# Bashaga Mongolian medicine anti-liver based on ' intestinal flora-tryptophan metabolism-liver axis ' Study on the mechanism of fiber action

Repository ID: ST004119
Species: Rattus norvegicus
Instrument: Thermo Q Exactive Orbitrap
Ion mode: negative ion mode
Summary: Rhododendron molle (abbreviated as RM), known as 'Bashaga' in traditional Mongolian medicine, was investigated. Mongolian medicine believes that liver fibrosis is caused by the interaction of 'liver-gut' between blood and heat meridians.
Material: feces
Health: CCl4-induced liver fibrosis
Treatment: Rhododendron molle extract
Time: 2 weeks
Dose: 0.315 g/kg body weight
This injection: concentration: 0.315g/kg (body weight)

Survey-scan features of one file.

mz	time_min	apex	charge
288.9526	1.56	2.7e5	-
212.0126	1.56	2.6e5	-
222.9912	1.56	2.6e5	-
196.0277	1.56	2.6e5	-
375.0606	1.56	2.5e5	-
272.0081	1.56	2.3e5	-
175.0238	1.56	2.3e5	-
240.0179	1.56	2.2e5	-
182.0120	1.56	2.1e5	-
210.0435	1.56	2.1e5	-
215.0227	1.56	2.1e5	-
240.0542	1.56	2.0e5	-
210.0071	1.56	2.0e5	-
272.0619	1.56	1.9e5	-
274.0131	1.56	1.9e5	-
277.9729	1.56	1.9e5	-
377.0613	1.56	1.9e5	-
167.9962	1.56	1.8e5	-
118.9256	1.56	1.8e5	-
379.0204	1.56	1.7e5	-
303.9525	1.56	1.7e5	-
168.9802	1.56	1.7e5	-
343.1235	1.56	1.7e5	-
150.9695	1.56	1.7e5	-
379.0573	1.56	1.7e5	-
258.9782	1.56	1.6e5	-
245.0336	1.56	1.6e5	-
211.0006	1.56	1.6e5	-
201.9803	1.56	1.5e5	-
122.9745	1.56	1.5e5	-
262.9608	1.56	1.3e5	-
323.9783	1.56	1.3e5	-
321.9625	1.56	1.3e5	-
175.0715	1.56	1.3e5	-
315.9801	1.56	1.2e5	-
164.0376	1.56	1.2e5	-
260.9575	1.56	1.2e5	-
162.0762	1.56	1.2e5	-
319.9841	1.56	1.1e5	-
243.0618	1.56	1.1e5	-
242.0751	1.56	1.1e5	-
181.0709	1.56	1.1e5	-
187.9409	1.56	1.1e5	-
229.9978	1.56	1.1e5	-
297.9697	1.56	1.0e5	-
446.1778	1.56	1.0e5	-
110.9839	1.56	9.9e4	-
171.0054	1.56	9.5e4	-
223.0024	1.56	9.5e4	-
273.1455	1.56	9.3e4	-
122.0235	1.56	8.9e4	-
412.0307	1.56	8.8e4	-
157.0608	1.56	8.7e4	-
276.0296	1.56	8.6e4	-
264.9608	1.56	8.4e4	-
469.0511	1.56	8.3e4	-
272.0451	1.56	7.5e4	-
217.9751	1.56	7.2e4	-
157.4855	1.56	7.0e4	-
299.0729	1.56	6.6e4	-
270.0652	1.56	6.5e4	-
196.8940	1.56	6.4e4	-
236.0771	1.56	6.3e4	-
200.9723	1.56	6.3e4	-
299.9852	1.56	6.1e4	-
302.0549	1.56	5.9e4	-
300.0486	1.56	5.9e4	-
247.9705	1.56	5.8e4	-
296.9245	1.56	5.7e4	-
316.8928	1.56	5.5e4	-
276.9873	1.56	5.0e4	-
116.9312	1.56	4.7e4	-
222.0184	1.56	4.6e4	-
294.0395	1.56	4.4e4	-
291.1196	1.56	4.0e4	-
199.0274	1.59	4.8e5	-
178.0711	1.59	2.7e5	-
248.9705	1.59	2.2e5	-
195.0073	1.59	1.9e5	-
253.0133	1.59	1.7e5	-
201.9199	1.59	1.6e5	-
152.9947	1.59	1.4e5	-
237.0611	1.59	1.3e5	-
209.0229	1.59	1.2e5	-
395.1778	1.59	1.0e5	-
280.1037	1.59	1.0e5	-
286.9535	1.59	9.7e4	-
364.0102	1.59	9.1e4	-
231.9674	1.59	8.7e4	-
267.0292	1.59	8.5e4	-
151.0601	1.59	7.5e4	-
242.0337	1.59	7.0e4	-
116.0340	1.59	6.8e4	-
229.0018	1.59	6.5e4	-
189.0872	1.59	6.2e4	-
149.0444	1.63	5.6e5	1
195.0502	1.63	3.6e5	-
273.9103	1.63	3.3e5	-
131.0338	1.63	3.0e5	-
275.9072	1.63	2.4e5	-
171.9454	1.63	1.5e5	-
237.9332	1.63	1.3e5	-
291.9522	1.63	1.2e5	-
316.0705	1.63	1.1e5	-
349.0096	1.63	9.9e4	-
228.0261	1.63	9.3e4	-
212.0228	1.63	8.4e4	-
246.1092	1.63	8.3e4	-
285.0284	1.63	8.3e4	-
212.0591	1.63	8.1e4	-
264.9525	1.63	7.5e4	-
225.0181	1.63	7.0e4	-
219.0616	1.63	6.6e4	-
462.0919	1.63	4.8e4	-
131.0450	1.63	4.3e4	-
187.0715	1.63	3.9e4	-
273.0287	1.63	3.9e4	-
408.0236	1.66	3.8e5	-
179.0010	1.66	3.5e5	-
247.9622	1.66	3.4e5	-
250.9977	1.66	1.9e5	-
170.0449	1.66	1.8e5	-
219.0981	1.66	1.8e5	-
361.0101	1.66	1.7e5	-
290.0882	1.66	1.3e5	-
180.9803	1.66	1.3e5	-
233.0774	1.66	1.2e5	-
451.0052	1.66	1.0e5	-
207.0074	1.66	9.7e4	-
126.9038	1.66	8.9e4	-
221.0233	1.66	8.3e4	-
379.0823	1.66	8.0e4	-
293.9678	1.66	7.9e4	-
260.0886	1.66	7.5e4	-
179.9963	1.66	6.7e4	-
250.0929	1.66	6.6e4	-
207.9915	1.66	6.4e4	-
146.0811	1.66	5.7e4	-
257.0334	1.66	5.0e4	-
176.0918	1.66	4.7e4	-
283.0614	1.66	4.3e4	-
389.1677	1.66	3.5e4	-
161.0445	1.70	4.4e5	-
442.1592	1.70	2.9e5	-
362.9894	1.70	2.7e5	-
318.9995	1.70	2.7e5	-
377.0854	1.70	2.6e5	-
320.0080	1.70	2.2e5	-
237.0183	1.70	2.2e5	-
182.0483	1.70	2.1e5	-
100.0390	1.70	1.8e5	-
205.0282	1.70	1.7e5	-
284.9471	1.70	1.4e5	-
392.0051	1.70	1.4e5	-
259.9861	1.70	1.4e5	-
214.9647	1.70	1.3e5	-
192.9916	1.70	1.3e5	-
255.0177	1.70	1.2e5	-
176.9966	1.70	1.2e5	-
423.0467	1.70	1.1e5	-
231.1094	1.70	1.1e5	-
407.0960	1.70	1.0e5	-
335.9896	1.70	9.6e4	-
318.0593	1.70	9.6e4	-
222.0072	1.70	9.0e4	-
305.9916	1.70	7.9e4	-
325.0888	1.70	7.1e4	-
459.0446	1.70	7.1e4	-
195.0325	1.70	6.6e4	-
289.9733	1.70	6.3e4	-
441.0338	1.70	5.9e4	-
159.0765	1.70	5.7e4	-
327.0502	1.70	5.0e4	-
264.1089	1.70	4.4e4	-
238.0024	1.70	4.3e4	-
435.0470	1.70	4.1e4	-
353.0655	1.70	3.8e4	-
341.1088	1.73	4.6e5	1
387.1143	1.73	4.5e5	1
241.0020	1.73	4.5e5	-
152.9852	1.73	4.0e5	-
169.0166	1.73	4.0e5	-
207.0503	1.73	2.3e5	-
160.0605	1.73	2.1e5	-
110.9744	1.73	1.8e5	-
398.1303	1.73	1.8e5	-
419.1068	1.73	1.8e5	-
202.0713	1.73	1.7e5	-
142.0498	1.73	1.7e5	-
224.0229	1.73	1.5e5	-
259.9628	1.73	1.5e5	-
129.0181	1.73	1.5e5	-
221.0661	1.73	1.2e5	-
519.1563	1.73	1.2e5	-
284.0446	1.73	1.1e5	-
365.0046	1.73	1.1e5	-
225.0988	1.73	1.0e5	-
254.0337	1.73	9.7e4	-
291.0770	1.73	9.5e4	-
234.0614	1.73	9.2e4	-
276.9656	1.73	9.1e4	-
484.0154	1.73	8.3e4	-
560.1831	1.73	8.1e4	-
275.9574	1.73	7.8e4	-
278.1244	1.73	7.7e4	-
500.0713	1.73	7.2e4	-
319.9470	1.73	7.1e4	-
229.0184	1.73	6.8e4	-
263.0772	1.73	6.7e4	-
159.0288	1.73	6.7e4	-
281.0877	1.73	6.6e4	-
152.0012	1.73	6.5e4	-
264.0296	1.73	6.2e4	-
296.0985	1.73	6.1e4	-
204.0506	1.73	5.5e4	-
265.0564	1.73	5.3e4	-
396.1150	1.73	4.7e4	-
303.0047	1.73	4.6e4	-
116.9229	1.73	4.6e4	-
303.1309	1.73	4.5e4	-
349.1252	1.73	4.2e4	-
185.0560	1.73	4.1e4	-
232.0822	1.73	3.8e4	-
190.0713	1.73	3.7e4	-
251.0340	1.73	3.6e4	-
262.0180	1.73	3.6e4	-
242.1507	1.73	3.3e4	-
445.1311	1.77	4.7e5	-
252.0181	1.77	4.0e5	-
223.1082	1.77	3.8e5	1
194.9961	1.77	3.5e5	-
238.1292	1.77	3.3e5	-
139.0501	1.77	3.3e5	-
173.0922	1.77	3.1e5	-
307.0718	1.77	2.9e5	-
231.0982	1.77	2.7e5	-
220.0392	1.77	2.6e5	-
428.1407	1.77	2.6e5	-
310.0136	1.77	2.5e5	-
318.1305	1.77	2.5e5	-
235.0455	1.77	2.2e5	-
274.1045	1.77	2.1e5	-
247.0932	1.77	2.0e5	-
204.0870	1.77	2.0e5	-
211.0275	1.77	2.0e5	-
549.1669	1.77	1.9e5	1
182.0562	1.77	1.7e5	-
193.0168	1.77	1.6e5	-
230.0778	1.77	1.5e5	-
145.0971	1.77	1.5e5	-
503.1617	1.77	1.5e5	-
253.1192	1.77	1.4e5	-
268.0495	1.77	1.3e5	-
285.0219	1.77	1.3e5	-
209.0660	1.77	1.3e5	-
203.0125	1.77	1.2e5	-
200.0669	1.77	1.1e5	-
196.0720	1.77	1.1e5	-
167.0009	1.77	1.1e5	-
174.0763	1.77	1.1e5	-
301.9842	1.77	1.1e5	-
207.0802	1.77	1.0e5	-
333.1303	1.77	1.0e5	-
176.0555	1.77	1.0e5	-
305.1353	1.77	1.0e5	-
282.0288	1.77	1.0e5	-
311.0984	1.77	1.0e5	-
292.1400	1.77	9.4e4	-
253.0927	1.77	9.2e4	-
267.0986	1.77	8.9e4	-
284.9813	1.77	8.8e4	-
253.0024	1.77	8.7e4	-
152.0107	1.77	8.6e4	-
216.0984	1.77	8.6e4	-
166.0976	1.77	8.5e4	-
266.0339	1.77	8.2e4	-
164.0012	1.77	8.0e4	-
244.0936	1.77	7.5e4	-
232.0393	1.77	7.5e4	-
194.0120	1.77	7.5e4	-
262.0930	1.77	7.5e4	-
299.0982	1.77	7.3e4	-
382.1355	1.77	7.3e4	-
463.0856	1.77	7.2e4	-
174.0399	1.77	7.1e4	-
337.0782	1.77	7.1e4	-
188.0920	1.77	7.1e4	-
239.0226	1.77	6.9e4	-
218.0664	1.77	6.7e4	-
308.1347	1.77	6.7e4	-
309.0757	1.77	6.7e4	-
230.1142	1.77	6.6e4	-
551.2568	1.77	6.6e4	-
250.0500	1.77	6.5e4	-
183.0324	1.77	6.3e4	-
238.9761	1.77	6.0e4	-
199.0717	1.77	5.6e4	-
251.0769	1.77	5.4e4	-
304.1149	1.77	5.3e4	-
287.0335	1.77	5.2e4	-
418.1118	1.77	5.1e4	-
251.1148	1.77	5.1e4	-
245.0776	1.77	5.0e4	-
269.0086	1.77	4.8e4	-
327.1303	1.77	4.8e4	-
303.1198	1.77	4.7e4	-
711.2180	1.77	4.7e4	-
461.1514	1.77	4.6e4	-
278.0452	1.77	4.6e4	-
462.1723	1.77	4.4e4	-
140.0341	1.77	4.4e4	-
589.1617	1.77	4.4e4	-
267.0721	1.77	4.3e4	-
239.1144	1.77	3.9e4	-
327.0938	1.77	3.9e4	-
459.1360	1.77	3.7e4	-
335.1461	1.77	3.7e4	-
214.0827	1.77	3.7e4	-
234.0186	1.81	3.5e5	-
168.0769	1.81	1.7e5	-
243.0983	1.81	1.4e5	-
264.1451	1.81	8.7e4	-
202.1077	1.81	8.0e4	-
486.1574	1.81	7.7e4	-
266.0630	1.81	7.5e4	-
266.1244	1.81	6.9e4	-
105.0180	1.81	6.9e4	-
374.0938	1.81	6.6e4	-
288.1201	1.81	5.7e4	-
184.0720	1.81	5.2e4	-
238.0388	1.81	4.0e4	-
473.1512	1.81	3.5e4	-
338.1094	1.84	1.4e5	-
382.9210	1.84	1.2e5	-
380.9242	1.84	1.1e5	-
306.1127	1.84	1.0e5	-
248.1138	1.84	3.8e4	-
195.8101	1.88	4.0e5	-
199.8043	1.88	2.8e5	-
146.9648	1.88	2.7e5	-
344.9473	1.88	1.9e5	-
168.8860	1.88	1.2e5	-
187.8601	1.88	1.2e5	-
346.9443	1.88	1.0e5	-
216.8760	1.88	9.2e4	-
308.9706	1.88	8.5e4	-
186.8967	1.88	8.4e4	-
170.8832	1.88	4.9e4	-
138.0661	1.88	4.5e4	-
257.8190	1.88	4.4e4	-
327.9322	1.88	4.2e4	-
371.9658	1.88	3.8e4	-
241.8986	1.91	5.6e5	-
214.8794	1.91	3.0e5	-
195.9052	1.91	2.8e5	-
141.8669	1.91	1.2e5	-
163.9278	1.91	1.2e5	-
143.8640	1.91	7.6e4	-
189.8572	1.91	7.5e4	-
213.9160	1.91	7.2e4	-
245.9028	1.91	6.1e4	-
287.9260	1.91	3.4e4	-
219.8449	1.91	3.4e4	-
209.9484	1.95	2.6e5	-
157.8999	1.95	1.0e5	-
211.9459	1.95	4.2e4	-
142.9127	1.95	3.6e4	-
186.9329	2.02	5.2e4	-
197.9056	2.02	4.0e4	-
196.9257	2.02	3.6e4	-
263.8659	2.02	3.5e4	-
103.9189	2.05	2.2e5	-
268.9196	2.05	2.2e5	-
247.8921	2.05	1.8e5	1
207.9180	2.05	1.5e5	-
102.9474	2.05	1.4e5	-
231.8822	2.05	1.3e5	-
225.9261	2.05	1.3e5	-
224.9083	2.05	1.0e5	-
203.8447	2.05	9.7e4	-
270.9153	2.05	9.1e4	-
232.9387	2.05	8.6e4	-
324.8459	2.05	8.4e4	-
127.8690	2.05	7.9e4	-
189.8653	2.05	7.7e4	-
196.8843	2.05	7.7e4	-
244.8965	2.05	7.5e4	-
258.9015	2.05	7.3e4	-
303.8865	2.05	7.0e4	-
226.9087	2.05	6.9e4	-
129.9351	2.05	6.1e4	-
187.8497	2.05	6.1e4	-
241.9110	2.05	5.9e4	-
206.8602	2.05	5.8e4	-
249.9289	2.05	5.4e4	-
215.8679	2.05	5.3e4	-
242.8872	2.05	5.0e4	-
209.8331	2.05	4.8e4	-
177.8438	2.05	4.8e4	-
144.9582	2.05	4.7e4	-
